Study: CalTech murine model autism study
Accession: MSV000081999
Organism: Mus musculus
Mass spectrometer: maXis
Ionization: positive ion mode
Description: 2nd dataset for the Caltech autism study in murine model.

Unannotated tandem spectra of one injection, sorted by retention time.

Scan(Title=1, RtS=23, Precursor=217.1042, productMz=[84.960, 102.966, 126.971, 128.951, 148.973, 150.940, 151.941, 165.009, 174.990, 175.993, 183.016, 190.002, 190.038, 193.990, 198.775, 206.012, 211.011, 217.104], ab=[7, 3, 4, 2, 1, 2, 3, 2, 7, 3, 6, 4, 3, 2, 4, 3, 11, 100])

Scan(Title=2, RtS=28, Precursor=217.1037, productMz=[85.028, 105.030, 128.959, 152.967, 167.021, 173.085, 174.993, 177.014, 183.015, 192.999, 195.018, 217.103], ab=[11, 7, 6, 4, 8, 7, 6, 15, 7, 16, 16, 100])

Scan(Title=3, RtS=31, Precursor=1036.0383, productMz=[115.035, 338.921, 445.486, 472.030, 527.008, 543.996, 552.509, 608.828, 658.009, 775.413, 809.192, 823.746, 825.873, 878.722, 891.851, 922.003, 922.062, 924.737, 943.991, 944.944, 945.013, 946.026], ab=[63, 9, 8, 8, 14, 23, 11, 8, 16, 14, 13, 8, 11, 8, 9, 9, 9, 16, 100, 15, 9, 14])

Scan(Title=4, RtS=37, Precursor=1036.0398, productMz=[114.066, 115.036, 341.379, 392.960, 433.939, 511.902, 526.516, 533.343, 547.014, 572.526, 573.520, 586.977, 675.134, 681.817, 734.151, 870.972, 922.011, 943.887, 943.983, 944.972, 1011.360, 1017.977], ab=[14, 33, 12, 10, 10, 15, 27, 15, 13, 11, 11, 10, 12, 12, 15, 13, 33, 10, 100, 26, 14, 11])

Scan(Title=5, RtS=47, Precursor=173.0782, productMz=[84.959, 102.970, 109.915, 122.019, 125.985, 130.960, 133.975, 142.054, 143.991, 148.985, 149.959, 150.010, 150.918, 154.965, 155.970, 167.014, 168.021, 173.079], ab=[16, 4, 5, 4, 14, 3, 5, 5, 4, 3, 3, 3, 3, 4, 4, 3, 2, 100])

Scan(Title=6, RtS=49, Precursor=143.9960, productMz=[79.020, 80.940, 84.960, 90.947, 99.968, 102.963, 114.959, 117.068, 120.978, 123.003, 125.986, 127.974, 133.018, 134.994, 143.996], ab=[12, 10, 40, 12, 7, 11, 8, 5, 10, 11, 28, 10, 12, 6, 100])

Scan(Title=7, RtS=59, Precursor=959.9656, productMz=[229.898, 238.951, 311.131, 321.926, 335.652, 400.151, 442.511, 649.124, 662.945, 715.521, 726.669, 742.375, 770.765, 922.005, 922.138, 943.998, 957.993, 959.967], ab=[5, 5, 5, 4, 7, 4, 7, 6, 6, 7, 5, 6, 4, 12, 7, 6, 12, 100])

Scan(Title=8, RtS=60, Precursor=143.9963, productMz=[83.023, 84.958, 85.948, 98.973, 102.000, 103.036, 114.967, 125.987, 132.977], ab=[14, 100, 8, 18, 5, 15, 14, 20, 11])

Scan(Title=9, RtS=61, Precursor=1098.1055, productMz=[103.978, 131.003, 160.075, 161.080, 177.011, 177.101, 177.171, 178.100, 182.952, 195.021, 301.926, 397.887, 471.016, 763.739, 815.676, 857.686, 902.512, 922.019, 932.182, 1005.958, 1007.960, 1057.942], ab=[6, 6, 84, 6, 4, 100, 5, 10, 5, 5, 3, 7, 3, 3, 3, 4, 4, 11, 3, 4, 4, 3])

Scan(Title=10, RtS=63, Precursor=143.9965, productMz=[84.960, 85.965, 98.966, 102.965, 120.978, 125.957, 125.987, 126.983, 133.020, 133.978, 141.985, 143.997], ab=[100, 13, 9, 15, 12, 8, 15, 15, 12, 13, 7, 49])

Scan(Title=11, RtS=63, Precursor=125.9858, productMz=[84.959, 102.971, 104.021, 108.987], ab=[100, 28, 7, 5])

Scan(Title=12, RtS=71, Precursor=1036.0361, productMz=[115.036, 211.096, 223.048, 412.347, 526.448, 526.512, 526.692, 527.502, 528.037, 535.511, 576.835, 577.522, 663.076, 693.684, 771.010, 860.592, 873.513, 892.031, 922.018, 926.997, 943.996, 944.995], ab=[42, 10, 5, 5, 7, 62, 7, 21, 4, 12, 12, 9, 6, 5, 6, 5, 5, 4, 13, 6, 100, 40])

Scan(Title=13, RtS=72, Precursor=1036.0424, productMz=[80.948, 115.035, 164.991, 224.138, 228.980, 345.267, 487.899, 502.693, 526.498, 533.511, 541.509, 572.515, 636.700, 719.886, 781.281, 862.054, 922.035, 943.983, 944.972, 945.956, 950.955, 968.515], ab=[10, 36, 7, 6, 8, 11, 9, 7, 12, 11, 7, 9, 8, 9, 11, 11, 14, 100, 19, 6, 8, 9])

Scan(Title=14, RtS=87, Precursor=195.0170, productMz=[89.060, 116.987, 130.967, 135.046, 135.970, 149.010, 150.968, 153.004, 166.949, 166.988, 167.019, 168.918, 170.977, 176.974, 177.003, 178.012, 195.019], ab=[81, 48, 19, 40, 33, 54, 22, 20, 15, 23, 23, 14, 22, 17, 12, 18, 100])

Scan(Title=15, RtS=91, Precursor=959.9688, productMz=[115.036, 234.909, 238.909, 357.912, 433.947, 448.830, 457.721, 546.684, 665.675, 677.722, 719.983, 756.701, 757.259, 790.000, 795.497, 796.765, 827.748, 880.927, 902.907, 956.815, 957.988, 959.964], ab=[8, 6, 8, 7, 7, 8, 5, 8, 6, 7, 5, 8, 8, 5, 9, 7, 5, 4, 8, 7, 24, 100])

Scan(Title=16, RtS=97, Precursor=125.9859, productMz=[84.961, 99.000, 102.970, 106.987, 123.021], ab=[100, 5, 9, 9, 12])

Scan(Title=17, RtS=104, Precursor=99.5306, productMz=[77.999, 87.004, 90.942, 96.008, 98.028], ab=[14, 84, 10, 100, 20])

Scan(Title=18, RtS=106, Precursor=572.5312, productMz=[190.045, 207.028, 270.918, 293.009, 312.932, 321.935, 337.218, 406.897, 432.915, 433.954, 458.084, 474.891, 513.239, 526.444, 526.508, 526.909, 527.030, 541.008, 543.465, 547.946, 565.963, 570.720], ab=[12, 9, 11, 13, 9, 12, 10, 12, 11, 12, 12, 10, 11, 14, 100, 11, 16, 13, 12, 14, 12, 14])

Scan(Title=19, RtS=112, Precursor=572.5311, productMz=[125.007, 130.063, 149.012, 245.042, 250.902, 256.959, 294.141, 336.980, 372.797, 413.860, 433.491, 480.888, 498.490, 526.501, 526.901, 526.996, 530.257, 532.011, 542.499, 543.507, 565.902, 572.528], ab=[11, 11, 22, 9, 9, 9, 12, 14, 9, 10, 15, 11, 11, 100, 12, 20, 10, 11, 11, 10, 14, 14])

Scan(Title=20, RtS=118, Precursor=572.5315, productMz=[149.013, 151.011, 167.026, 202.995, 247.936, 248.914, 297.852, 338.102, 338.208, 395.488, 398.190, 415.690, 495.867, 499.510, 526.506, 527.017, 527.504, 527.951, 542.523, 547.012, 565.982, 569.901], ab=[11, 12, 14, 8, 8, 10, 9, 10, 9, 11, 8, 10, 8, 8, 100, 9, 8, 13, 11, 25, 14, 10])

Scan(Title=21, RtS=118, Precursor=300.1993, productMz=[85.062, 97.101, 99.049, 102.089, 123.114, 124.119, 143.097, 145.051, 149.012, 166.943, 167.024, 169.097, 193.137, 202.104, 216.123, 233.066, 245.150, 250.156, 252.990, 258.999, 283.169, 300.200], ab=[7, 6, 8, 5, 11, 5, 18, 7, 9, 7, 7, 10, 43, 6, 31, 8, 40, 20, 7, 5, 5, 100])

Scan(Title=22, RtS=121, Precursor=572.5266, productMz=[131.004, 149.010, 235.777, 258.940, 317.170, 346.148, 366.982, 418.918, 442.478, 451.445, 478.915, 499.343, 513.807, 522.985, 526.506, 527.037, 527.525, 528.505, 535.508, 536.512, 540.514, 565.864], ab=[25, 14, 22, 13, 13, 15, 9, 10, 9, 11, 13, 11, 12, 18, 100, 33, 14, 19, 10, 10, 12, 10])

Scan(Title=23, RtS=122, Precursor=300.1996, productMz=[84.081, 94.073, 102.092, 123.118, 124.118, 193.093, 193.140, 194.146, 202.078, 202.107, 210.065, 216.129, 221.021, 223.021, 234.182, 238.938, 246.165, 257.902, 277.037, 282.249, 290.000, 300.198], ab=[4, 4, 12, 9, 3, 5, 28, 5, 3, 9, 3, 6, 4, 4, 5, 4, 5, 3, 3, 3, 4, 100])

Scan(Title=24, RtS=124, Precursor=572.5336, productMz=[135.002, 149.017, 158.949, 167.024, 210.129, 269.000, 313.016, 395.482, 442.365, 476.782, 479.938, 498.498, 515.035, 526.511, 527.006, 527.514, 531.508, 535.507, 540.517, 547.033, 547.476, 552.496], ab=[8, 9, 7, 15, 10, 6, 6, 8, 8, 7, 7, 9, 9, 100, 19, 8, 9, 11, 7, 7, 11, 7])

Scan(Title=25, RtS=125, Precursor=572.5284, productMz=[127.111, 149.009, 168.860, 190.039, 207.049, 223.052, 257.850, 284.996, 339.198, 377.888, 440.944, 454.542, 461.474, 477.271, 492.529, 507.499, 526.421, 526.508, 527.012, 527.196, 528.010, 528.493], ab=[10, 10, 11, 14, 13, 11, 12, 14, 12, 14, 11, 10, 11, 10, 14, 11, 20, 100, 25, 12, 11, 13])

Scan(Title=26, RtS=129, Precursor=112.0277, productMz=[83.049, 88.005, 88.953, 89.001, 93.020, 97.030, 99.019, 100.031, 101.011, 107.026, 108.027, 112.027], ab=[11, 11, 12, 13, 34, 16, 54, 19, 16, 11, 12, 100])

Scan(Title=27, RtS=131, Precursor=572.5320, productMz=[131.000, 149.008, 160.007, 167.937, 223.051, 256.964, 273.873, 296.958, 320.917, 332.923, 386.447, 399.954, 447.242, 462.986, 477.878, 519.513, 526.507, 527.012, 562.997, 569.097, 569.316, 570.311], ab=[25, 13, 13, 15, 9, 9, 10, 11, 11, 14, 11, 10, 9, 10, 10, 10, 100, 51, 11, 11, 43, 28])

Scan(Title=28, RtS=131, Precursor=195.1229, productMz=[74.975, 119.038, 119.085, 123.078, 133.084, 134.047, 134.955, 135.042, 148.995, 156.035, 165.061, 167.023, 177.111, 178.917, 187.957, 190.964, 195.125], ab=[8, 10, 9, 6, 18, 12, 7, 17, 8, 8, 6, 10, 15, 6, 6, 11, 100])

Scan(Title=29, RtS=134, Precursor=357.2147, productMz=[83.086, 89.058, 117.069, 139.114, 143.084, 181.168, 184.141, 192.947, 216.124, 227.141, 237.055, 240.109, 245.158, 250.160, 251.019, 255.000, 287.125, 291.184, 318.969, 340.096, 355.238, 357.219], ab=[14, 16, 14, 11, 14, 17, 18, 13, 63, 27, 14, 15, 18, 41, 13, 13, 13, 15, 12, 13, 20, 100])

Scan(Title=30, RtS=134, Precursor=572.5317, productMz=[131.009, 136.073, 176.990, 247.086, 265.950, 266.977, 296.954, 350.940, 395.478, 430.453, 435.191, 463.125, 526.506, 527.015, 527.487, 528.506, 532.010, 536.012, 540.999, 548.990, 558.985, 564.526], ab=[14, 12, 12, 10, 10, 11, 14, 9, 11, 10, 15, 10, 100, 33, 10, 26, 10, 11, 10, 10, 11, 16])

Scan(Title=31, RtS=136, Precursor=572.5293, productMz=[101.106, 152.966, 167.020, 264.876, 275.871, 283.939, 336.941, 383.919, 433.819, 442.986, 453.957, 456.511, 467.495, 516.207, 526.508, 526.999, 527.501, 535.518, 547.020, 555.298, 570.732, 570.961], ab=[7, 5, 6, 6, 6, 7, 6, 7, 8, 13, 8, 8, 7, 6, 100, 15, 8, 13, 6, 6, 9, 6])

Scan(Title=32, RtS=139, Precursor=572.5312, productMz=[111.972, 130.999, 149.018, 164.983, 187.996, 217.102, 224.983, 288.958, 320.891, 329.945, 366.006, 370.875, 386.982, 427.945, 465.084, 507.494, 510.995, 526.506, 527.016, 531.501, 533.093, 534.484], ab=[8, 10, 15, 11, 8, 8, 11, 7, 8, 8, 7, 9, 13, 12, 8, 7, 8, 100, 25, 15, 8, 9])

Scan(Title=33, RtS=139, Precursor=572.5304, productMz=[89.064, 149.013, 208.002, 236.911, 247.949, 275.035, 295.998, 321.910, 364.027, 366.021, 398.665, 400.860, 433.029, 481.034, 488.883, 523.182, 526.382, 526.510, 527.007, 529.003, 534.015, 541.007], ab=[13, 20, 12, 13, 14, 12, 13, 13, 12, 12, 14, 14, 14, 13, 12, 25, 16, 100, 35, 13, 17, 15])

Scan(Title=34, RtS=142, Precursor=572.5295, productMz=[121.026, 130.998, 149.013, 162.105, 166.974, 217.071, 245.008, 352.852, 400.462, 415.825, 458.276, 470.770, 471.161, 495.988, 496.406, 513.404, 526.504, 527.003, 531.481, 532.510, 539.498, 540.519], ab=[8, 15, 11, 8, 9, 10, 7, 8, 9, 7, 9, 9, 10, 7, 8, 8, 100, 29, 8, 10, 10, 8])

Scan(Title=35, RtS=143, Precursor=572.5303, productMz=[110.071, 149.009, 154.984, 159.984, 225.066, 276.966, 294.982, 339.143, 447.153, 453.481, 470.247, 480.184, 507.505, 508.281, 526.507, 527.015, 527.510, 528.471, 547.933, 549.513, 555.523, 563.966], ab=[9, 9, 10, 8, 8, 10, 9, 8, 9, 9, 15, 13, 16, 9, 100, 15, 17, 9, 9, 8, 9, 11])

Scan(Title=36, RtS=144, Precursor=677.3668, productMz=[89.062, 132.074, 133.086, 137.064, 177.116, 199.099, 227.103, 326.950, 327.212, 448.263, 539.869, 558.330, 602.368, 616.293, 666.366, 666.628, 666.872, 674.358, 674.811, 674.881, 675.394, 677.372], ab=[18, 10, 26, 7, 10, 8, 7, 8, 7, 8, 7, 8, 10, 7, 20, 11, 8, 15, 11, 16, 11, 100])

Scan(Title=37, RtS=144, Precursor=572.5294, productMz=[86.098, 131.000, 149.010, 167.024, 167.933, 185.949, 199.108, 226.916, 232.915, 299.935, 353.029, 395.988, 420.013, 451.493, 477.879, 507.484, 515.798, 526.508, 529.538, 531.993, 540.505, 545.928], ab=[14, 18, 41, 15, 12, 13, 11, 14, 10, 11, 10, 15, 14, 13, 12, 10, 10, 100, 18, 13, 11, 11])

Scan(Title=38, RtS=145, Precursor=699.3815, productMz=[89.060, 133.085, 178.114, 189.088, 233.076, 239.146, 267.324, 287.140, 308.968, 327.200, 338.185, 371.233, 417.215, 418.874, 503.317, 655.421, 688.387, 688.890, 696.362, 696.875, 697.389, 699.384], ab=[16, 13, 6, 5, 6, 10, 7, 6, 6, 7, 6, 9, 6, 6, 7, 6, 15, 10, 10, 20, 26, 100])

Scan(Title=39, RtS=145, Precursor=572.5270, productMz=[152.948, 160.828, 167.019, 167.947, 186.944, 187.957, 290.072, 293.184, 318.965, 321.931, 346.899, 401.119, 511.234, 514.187, 515.224, 525.158, 526.505, 527.012, 531.657, 535.053, 543.997, 569.216], ab=[9, 10, 20, 8, 7, 8, 7, 8, 9, 14, 7, 9, 10, 8, 10, 8, 100, 41, 9, 8, 7, 8])

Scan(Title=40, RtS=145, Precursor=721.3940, productMz=[89.063, 107.071, 129.102, 133.084, 206.092, 277.922, 318.161, 326.081, 327.193, 347.181, 433.110, 482.270, 525.286, 635.332, 710.398, 710.890, 711.388, 718.388, 718.900, 719.413, 719.870, 721.396], ab=[6, 4, 4, 11, 4, 4, 4, 4, 4, 5, 3, 4, 6, 4, 6, 6, 6, 21, 26, 6, 7, 100])

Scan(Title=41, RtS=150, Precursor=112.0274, productMz=[79.883, 84.014, 88.023, 93.020, 97.027, 100.036, 103.022, 106.013, 107.013, 112.027], ab=[14, 21, 38, 45, 10, 23, 9, 11, 12, 100])

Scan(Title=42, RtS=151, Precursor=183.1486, productMz=[75.029, 112.030, 131.975, 133.967, 138.035, 141.957, 143.953, 148.055, 152.045, 156.138, 156.942, 157.143, 157.979, 159.969, 160.966, 161.098, 181.145, 183.151], ab=[8, 7, 12, 6, 8, 9, 5, 6, 5, 67, 5, 14, 4, 47, 9, 4, 4, 100])

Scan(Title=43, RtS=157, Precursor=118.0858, productMz=[86.021, 105.025, 112.990, 118.084], ab=[6, 7, 5, 100])

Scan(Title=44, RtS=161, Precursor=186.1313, productMz=[85.047, 97.992, 99.061, 105.039, 117.978, 127.091, 142.961, 145.104, 146.959, 149.014, 163.007, 163.057, 163.114, 164.034, 164.112, 165.993, 181.124, 181.955, 186.134], ab=[7, 6, 9, 6, 6, 10, 7, 11, 4, 7, 9, 4, 100, 9, 17, 7, 36, 7, 25])

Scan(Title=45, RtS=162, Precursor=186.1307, productMz=[79.021, 107.053, 117.064, 131.974, 145.106, 145.957, 146.022, 163.073, 163.114, 164.128, 181.043, 181.127, 182.123, 186.131], ab=[8, 6, 10, 7, 46, 11, 6, 5, 100, 12, 14, 36, 4, 82])

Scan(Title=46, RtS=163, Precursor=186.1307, productMz=[79.022, 87.906, 98.972, 105.034, 107.055, 111.117, 114.970, 127.094, 128.106, 131.009, 140.019, 140.996, 146.963, 147.065, 159.016, 163.114, 163.208, 164.124, 165.119, 172.089, 181.125, 186.131], ab=[5, 4, 7, 4, 4, 3, 5, 13, 6, 6, 7, 7, 3, 5, 6, 100, 6, 5, 4, 7, 35, 55])

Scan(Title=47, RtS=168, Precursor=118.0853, productMz=[76.456, 76.955, 113.036, 118.084], ab=[14, 4, 11, 100])

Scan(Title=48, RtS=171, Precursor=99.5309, productMz=[79.019, 87.003, 88.003, 88.025, 96.010], ab=[37, 91, 55, 100, 48])

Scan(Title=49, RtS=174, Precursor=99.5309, productMz=[77.999, 87.001, 96.011, 97.007, 97.028], ab=[100, 79, 78, 35, 32])

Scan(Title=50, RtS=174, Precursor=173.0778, productMz=[80.992, 130.970, 149.944, 150.011, 153.017, 167.947, 168.027, 173.077], ab=[1, 2, 1, 13, 4, 2, 2, 100])

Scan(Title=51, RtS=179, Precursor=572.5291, productMz=[104.053, 116.996, 149.013, 168.030, 228.975, 239.159, 247.934, 248.975, 328.956, 354.871, 428.948, 434.848, 491.974, 496.034, 498.935, 525.992, 526.507, 527.010, 527.503, 531.992, 555.512, 561.985], ab=[6, 7, 7, 6, 6, 7, 6, 7, 7, 6, 7, 6, 8, 9, 7, 9, 100, 28, 11, 7, 7, 8])

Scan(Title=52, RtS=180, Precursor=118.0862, productMz=[116.003, 118.086], ab=[12, 100])

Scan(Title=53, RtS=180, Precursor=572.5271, productMz=[131.005, 167.021, 175.024, 185.036, 195.088, 224.982, 239.010, 251.002, 314.956, 372.882, 404.486, 436.932, 451.491, 479.160, 526.507, 527.971, 528.500, 531.012, 537.998, 552.331, 563.962, 566.960], ab=[17, 13, 13, 11, 12, 13, 11, 13, 10, 15, 12, 13, 24, 10, 100, 12, 31, 11, 11, 14, 11, 14])

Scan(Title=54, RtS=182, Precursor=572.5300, productMz=[112.989, 164.969, 166.033, 185.940, 201.017, 215.985, 229.933, 273.136, 328.965, 339.945, 359.142, 395.484, 434.031, 484.496, 484.994, 487.071, 500.488, 512.464, 518.980, 526.508, 527.147, 563.941], ab=[10, 10, 10, 12, 9, 11, 10, 15, 12, 9, 11, 12, 11, 9, 9, 9, 15, 9, 11, 100, 11, 11])

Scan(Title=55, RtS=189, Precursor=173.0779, productMz=[130.984, 131.931, 131.953, 132.003, 143.982, 144.000, 149.933, 149.965, 150.013, 173.077], ab=[2, 8, 3, 11, 4, 3, 3, 4, 9, 100])

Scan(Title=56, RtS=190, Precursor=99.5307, productMz=[78.001, 87.005, 96.010], ab=[17, 16, 100])

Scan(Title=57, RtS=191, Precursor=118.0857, productMz=[98.018, 109.914, 118.084], ab=[10, 4, 100])

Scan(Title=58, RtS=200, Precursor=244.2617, productMz=[112.994, 131.003, 148.983, 149.011, 169.982, 177.941, 178.972, 180.995, 186.114, 186.994, 190.022, 193.050, 202.105, 209.015, 217.148, 222.897, 224.985, 226.255, 227.012, 236.040, 244.259], ab=[6, 7, 9, 9, 4, 13, 7, 11, 7, 8, 10, 7, 8, 6, 11, 7, 13, 5, 8, 8, 100])

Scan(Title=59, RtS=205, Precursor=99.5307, productMz=[77.999, 79.016, 86.018, 87.003, 96.009, 97.008, 98.015], ab=[32, 27, 26, 30, 100, 25, 15])

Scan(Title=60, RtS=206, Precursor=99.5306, productMz=[81.936, 87.006, 96.010, 97.029], ab=[44, 39, 100, 36])

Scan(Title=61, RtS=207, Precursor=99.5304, productMz=[87.001, 88.021, 96.008, 98.005], ab=[100, 29, 62, 33])

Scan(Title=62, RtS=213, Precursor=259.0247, productMz=[104.105, 131.001, 149.014, 166.980, 167.022, 181.082, 184.987, 186.985, 203.000, 204.996, 213.095, 214.988, 221.035, 223.048, 224.049, 235.961, 236.001, 236.993, 237.965, 241.066, 249.166, 259.025], ab=[2, 5, 9, 8, 7, 3, 45, 5, 28, 3, 3, 2, 3, 100, 7, 2, 2, 3, 2, 3, 2, 45])

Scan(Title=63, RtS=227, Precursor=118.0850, productMz=[105.999, 106.023, 118.085], ab=[7, 8, 100])
